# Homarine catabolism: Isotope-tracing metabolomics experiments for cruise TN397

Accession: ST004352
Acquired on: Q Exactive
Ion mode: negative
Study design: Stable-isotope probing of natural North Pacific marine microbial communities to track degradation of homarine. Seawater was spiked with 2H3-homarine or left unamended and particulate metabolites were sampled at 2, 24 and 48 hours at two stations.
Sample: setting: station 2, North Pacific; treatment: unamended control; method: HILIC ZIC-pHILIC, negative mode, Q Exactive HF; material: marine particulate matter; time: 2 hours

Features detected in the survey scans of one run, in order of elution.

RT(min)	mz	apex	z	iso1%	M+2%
1.18	151.0697	3.9e4	-	-	-
1.20	159.0668	4.0e5	-	-	-
1.20	138.0663	3.3e5	-	-	-
1.20	177.0775	2.7e5	-	-	-
1.20	172.0621	2.3e5	-	-	-
1.20	119.0604	1.8e5	-	-	-
1.20	202.0730	1.2e5	-	-	-
1.20	196.0623	1.0e5	-	-	-
1.20	156.0559	9.9e4	-	-	-
1.20	93.0447	8.2e4	-	-	-
1.20	117.0194	8.1e4	-	-	-
1.20	239.1060	7.5e4	-	-	-
1.20	147.0304	6.9e4	-	-	-
1.20	119.0353	6.4e4	-	-	-
1.20	134.0543	6.1e4	-	-	-
1.20	143.0352	6.1e4	-	-	-
1.20	179.0568	5.9e4	-	-	-
1.20	218.1044	5.6e4	-	-	-
1.20	189.0889	5.5e4	-	-	-
1.20	151.0504	4.9e4	-	-	-
1.20	180.0773	4.5e4	-	-	-
1.20	230.1045	4.3e4	-	-	-
1.21	104.0243	1.3e5	-	-	-
1.21	151.0616	9.3e4	-	-	-
1.21	133.0590	9.0e4	-	-	-
1.21	123.0189	7.1e4	-	-	-
1.21	169.0512	6.7e4	-	-	-
1.21	96.0444	5.8e4	-	-	-
1.21	112.0393	5.6e4	-	-	-
1.21	170.0465	4.8e4	-	-	-
1.23	297.1530	6.2e4	-	-	-
1.24	96.0556	3.4e5	-	-	-
1.24	162.0777	1.8e5	-	-	-
1.24	161.0825	1.8e5	-	-	-
1.24	158.0464	1.7e5	-	-	-
1.24	213.0887	1.2e5	-	-	-
1.24	117.0194	9.9e4	-	-	-
1.24	210.0783	9.9e4	-	-	-
1.24	426.9679	7.7e4	-	-	-
1.24	93.0276	7.1e4	-	-	-
1.24	149.0823	7.1e4	-	-	-
1.24	61.0043	6.9e4	-	-	-
1.24	228.0886	6.8e4	-	-	-
1.24	154.0613	6.6e4	-	-	-
1.24	401.0276	6.6e4	-	-	-
1.24	211.0735	6.5e4	-	-	-
1.24	112.0505	6.0e4	-	-	-
1.24	191.0568	5.4e4	-	-	-
1.24	165.0404	5.1e4	-	-	-
1.24	137.0710	5.0e4	-	-	-
1.24	223.0736	4.5e4	-	-	-
1.24	187.0981	4.2e4	-	-	-
1.24	429.0733	4.2e4	-	-	-
1.24	229.0841	3.9e4	-	-	-
1.24	255.0996	3.8e4	-	-	-
1.27	275.2018	2.2e5	-	-	-
1.27	351.0452	2.0e5	-	-	-
1.27	265.1483	1.7e5	-	-	-
1.27	365.0604	8.4e4	-	-	-
1.27	336.3276	5.7e4	-	-	-
1.29	235.1212	9.5e4	-	-	-
1.29	343.2279	8.3e4	-	-	-
1.29	230.0903	8.1e4	-	-	-
1.29	379.0764	6.0e4	-	-	-
1.30	315.0639	1.6e5	-	-	-
1.30	337.0152	7.0e4	-	-	-
1.32	273.1862	4.1e5	1	21	-
1.32	251.2018	2.3e5	1	23	-
1.32	323.2230	9.7e4	-	-	-
1.32	176.0571	6.2e4	-	-	-
1.32	276.2052	5.1e4	-	-	-
1.32	99.0552	5.1e4	-	-	-
1.32	129.0296	4.1e4	-	-	-
1.32	238.1275	4.0e4	-	-	-
1.33	248.0801	1.3e5	-	-	-
1.33	287.0325	1.2e5	-	-	-
1.33	317.2123	1.2e5	-	-	-
1.33	301.0481	1.2e5	-	-	-
1.33	249.1854	1.1e5	-	-	-
1.33	239.1287	7.1e4	-	-	-
1.33	241.1445	6.2e4	-	-	-
1.33	335.2233	4.0e4	-	-	-
1.35	291.1967	2.0e5	-	-	-
1.35	223.1701	1.4e5	-	-	-
1.35	269.2125	1.1e5	-	-	-
1.35	353.0100	8.3e4	-	-	-
1.35	114.9351	7.4e4	-	-	-
1.35	197.1543	5.8e4	-	-	-
1.35	128.0345	5.2e4	-	-	-
1.35	107.0491	4.5e4	-	-	-
1.36	289.1812	3.5e5	1	18	-
1.36	221.1544	1.7e5	-	-	-
1.36	237.0355	1.6e5	-	-	-
1.36	273.0027	1.3e5	-	-	-
1.36	359.2232	1.3e5	-	-	-
1.36	313.1813	1.2e5	-	-	-
1.36	309.1710	1.1e5	-	-	-
1.36	213.1857	1.1e5	-	-	-
1.36	401.0878	7.5e4	-	-	-
1.36	267.1966	5.9e4	-	-	-
